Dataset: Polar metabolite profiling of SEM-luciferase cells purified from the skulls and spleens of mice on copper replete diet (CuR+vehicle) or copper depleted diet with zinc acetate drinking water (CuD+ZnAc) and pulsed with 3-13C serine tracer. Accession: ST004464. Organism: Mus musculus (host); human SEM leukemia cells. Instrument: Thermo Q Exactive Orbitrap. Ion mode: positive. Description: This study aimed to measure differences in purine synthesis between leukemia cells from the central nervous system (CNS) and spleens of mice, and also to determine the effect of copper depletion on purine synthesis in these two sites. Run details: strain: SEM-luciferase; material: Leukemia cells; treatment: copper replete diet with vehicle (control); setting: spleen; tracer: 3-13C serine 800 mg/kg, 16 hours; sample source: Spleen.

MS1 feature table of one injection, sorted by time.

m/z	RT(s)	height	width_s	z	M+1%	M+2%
218.110	382	2.5e5	9	-	-	-
794.574	382	2.4e5	56	-	-	-
150.026	382	2.2e5	16	-	-	-
769.561	382	2.1e5	29	-	-	-
234.072	382	1.7e5	11	-	-	-
73.076	384	1.1e6	6	-	-	-
101.071	384	6.7e5	5	-	-	-
112.086	384	6.2e5	9	-	-	-
97.076	384	5.8e5	6	-	-	-
98.071	384	3.0e5	20	-	-	-
165.113	384	2.5e5	59	-	-	-
129.102	384	1.8e5	8	-	-	-
122.071	384	1.7e5	14	-	-	-
76.075	384	1.4e5	15	-	-	-
161.091	385	1.6e6	15	1	11	-
402.108	385	5.0e5	11	-	-	-
162.166	385	4.8e5	26	-	-	-
307.028	385	4.7e5	22	-	-	-
146.110	385	3.9e5	8	-	-	-
461.332	385	3.5e5	62	-	-	-
343.218	385	3.4e5	11	-	-	-
665.431	385	2.5e5	54	-	-	-
210.195	385	2.4e5	74	-	-	-
750.375	385	2.3e5	14	-	-	-
144.157	385	2.3e5	36	-	-	-
255.201	385	1.9e5	29	-	-	-
152.056	385	1.8e5	36	-	-	-
198.075	386	1.2e6	16	-	-	-
89.115	386	7.1e5	32	-	-	-
442.338	386	2.7e5	75	-	-	-
156.138	386	2.3e5	10	-	-	-
146.165	386	2.3e5	16	-	-	-
328.096	386	2.0e5	10	-	-	-
177.142	386	1.9e5	24	-	-	-
329.034	386	1.9e5	14	-	-	-
368.297	386	1.8e5	61	-	-	-
162.123	387	4.9e5	20	-	-	-
153.040	387	3.2e5	14	-	-	-
152.070	387	3.1e5	55	-	-	-
435.194	387	2.8e5	75	-	-	-
386.143	387	2.0e5	67	-	-	-
370.312	387	1.8e5	6	-	-	-
310.099	387	1.6e5	10	-	-	-
282.110	387	1.5e5	10	-	-	-
371.094	388	1.1e6	17	1	22	-
163.109	388	9.8e5	23	-	-	-
144.065	388	7.4e5	20	-	-	-
262.084	388	5.0e5	23	-	-	-
116.066	388	4.9e5	20	-	-	-
171.075	388	4.2e5	23	-	-	-
294.072	388	3.2e5	26	-	-	-
260.069	388	2.6e5	52	-	-	-
180.068	388	2.2e5	14	-	-	-
156.101	388	1.8e5	7	-	-	-
165.050	388	1.8e5	11	-	-	-
256.221	388	1.6e5	48	-	-	-
142.086	388	1.5e5	17	-	-	-
763.567	388	1.5e5	23	-	-	-
649.431	389	7.2e5	74	1	25	-
146.111	389	4.6e5	17	-	-	-
243.044	389	3.0e5	13	-	-	-
192.086	389	1.9e5	15	-	-	-
174.095	389	1.6e5	14	-	-	-
432.255	389	1.5e5	14	-	-	-
161.136	391	4.2e5	20	-	-	-
138.091	391	3.0e5	80	-	-	-
98.096	391	2.8e5	86	-	-	-
116.106	391	2.7e5	16	-	-	-
413.371	391	2.6e5	78	-	-	-
486.326	391	2.5e5	14	-	-	-
254.102	391	2.3e5	13	-	-	-
103.038	391	2.2e5	21	-	-	-
175.147	391	2.1e5	62	-	-	-
247.082	391	2.1e5	46	-	-	-
356.151	391	2.0e5	15	-	-	-
483.379	391	1.9e5	10	-	-	-
344.165	391	1.9e5	9	-	-	-
750.526	391	1.9e5	11	-	-	-
368.080	391	1.9e5	6	-	-	-
455.062	391	1.8e5	11	-	-	-
457.278	392	1.4e6	118	-	-	-
703.541	392	6.9e5	59	-	-	-
195.122	392	5.5e5	71	-	-	-
147.114	392	3.6e5	18	-	-	-
102.091	392	3.0e5	23	-	-	-
424.066	392	3.0e5	16	-	-	-
113.070	392	2.1e5	20	-	-	-
144.138	392	1.9e5	47	-	-	-
429.363	392	1.7e5	20	-	-	-
89.107	392	1.6e5	22	-	-	-
162.117	393	1.3e6	16	-	-	-
307.054	393	1.3e6	17	1	17	-
518.223	393	4.0e5	26	-	-	-
411.355	393	2.8e5	44	-	-	-
283.165	393	2.1e5	61	-	-	-
255.003	393	2.0e5	18	-	-	-
248.118	393	1.9e5	21	-	-	-
166.097	393	1.8e5	21	-	-	-
155.106	393	1.8e5	8	-	-	-
736.509	393	1.6e5	14	-	-	-
769.526	393	1.5e5	7	-	-	-
150.127	393	1.3e5	18	-	-	-
182.164	394	5.5e5	78	-	-	-
228.083	394	4.2e5	8	-	-	-
438.195	394	2.8e5	84	-	-	-
342.087	394	2.4e5	21	-	-	-
174.997	394	2.3e5	39	-	-	-
745.560	394	1.8e5	18	-	-	-
347.043	394	1.5e5	9	-	-	-
146.112	395	3.3e5	16	-	-	-
256.169	395	1.7e5	13	-	-	-
407.089	396	7.8e5	15	-	-	-
274.180	396	5.5e5	18	-	-	-
234.093	396	5.1e5	49	-	-	-
116.074	396	4.8e5	23	-	-	-
345.065	396	3.1e5	24	-	-	-
136.039	396	2.5e5	30	-	-	-
424.341	396	2.5e5	43	-	-	-
243.103	396	2.1e5	20	-	-	-
193.001	396	1.8e5	15	-	-	-
790.591	396	1.8e5	16	-	-	-
720.557	396	1.8e5	18	-	-	-
249.102	397	1.1e6	16	-	-	-
213.121	397	1.1e6	40	-	-	-
412.368	397	8.0e5	83	-	-	-
410.352	397	7.0e5	101	-	-	-
286.239	397	6.8e5	72	-	-	-
236.010	397	6.1e5	25	-	-	-
440.918	397	5.4e5	36	-	-	-
144.101	397	5.2e5	25	-	-	-
244.123	397	4.9e5	18	-	-	-
275.066	397	3.9e5	24	-	-	-
172.152	397	3.0e5	139	-	-	-
363.075	397	3.0e5	16	-	-	-
122.071	397	2.8e5	7	-	-	-
444.283	397	2.6e5	55	-	-	-
101.107	397	2.6e5	34	-	-	-
429.264	397	2.6e5	47	-	-	-
597.937	397	2.2e5	9	-	-	-
237.191	397	2.2e5	47	-	-	-
71.939	397	1.7e5	63	-	-	-
123.080	397	1.3e5	9	-	-	-
428.359	399	6.5e5	85	-	-	-
134.081	399	4.9e5	20	-	-	-
180.101	399	2.4e5	58	-	-	-
208.168	399	1.9e5	40	-	-	-
797.592	399	1.8e5	6	-	-	-
746.534	399	1.7e5	28	-	-	-
382.324	399	1.7e5	7	-	-	-
158.117	399	1.5e5	16	-	-	-
118.121	399	1.5e5	7	-	-	-
85.076	399	1.5e5	9	-	-	-
247.123	400	6.0e5	21	-	-	-
236.994	400	2.7e5	18	-	-	-
408.092	400	1.6e5	17	-	-	-
277.080	401	3.9e5	20	-	-	-
116.106	401	2.3e5	22	-	-	-
141.065	401	1.9e5	41	-	-	-
146.164	401	1.4e5	12	-	-	-
443.279	402	2.8e5	67	-	-	-
211.167	402	2.8e5	78	-	-	-
207.016	402	2.6e5	46	-	-	-
197.089	402	1.8e5	8	-	-	-
230.023	402	1.7e5	7	-	-	-
356.263	402	1.4e5	10	-	-	-
188.034	403	4.7e5	13	-	-	-
156.065	403	1.4e5	8	-	-	-
118.082	404	2.7e5	15	-	-	-
658.475	404	1.5e5	9	-	-	-
354.320	405	4.2e5	80	-	-	-
214.069	405	3.6e5	18	-	-	-
708.481	405	3.4e5	69	-	-	-
176.110	405	2.1e5	17	-	-	-
156.080	405	1.7e5	21	-	-	-
375.073	405	1.7e5	18	-	-	-
357.198	405	1.6e5	17	-	-	-
370.312	405	1.4e5	22	-	-	-
188.127	405	1.3e5	8	-	-	-
149.026	407	8.1e5	17	-	-	-
252.102	407	6.2e5	49	-	-	-
147.022	407	5.3e5	31	-	-	-
186.075	407	5.1e5	46	-	-	-
431.359	407	4.1e5	63	-	-	-
426.346	407	3.0e5	55	-	-	-
172.066	407	2.6e5	18	-	-	-
251.179	407	2.3e5	68	-	-	-
136.021	407	2.1e5	62	-	-	-
289.037	407	2.0e5	16	-	-	-
365.089	407	1.8e5	38	-	-	-
155.106	407	1.8e5	15	-	-	-
119.085	407	1.7e5	23	-	-	-
126.054	407	1.6e5	7	-	-	-
207.122	407	1.2e5	9	-	-	-
350.289	407	1.2e5	7	-	-	-
162.075	408	7.2e5	21	-	-	-
832.084	408	5.4e5	18	-	-	-
687.948	408	2.8e5	35	-	-	-
813.107	408	2.3e5	15	-	-	-
185.055	408	2.2e5	23	-	-	-
313.132	408	2.1e5	55	-	-	-
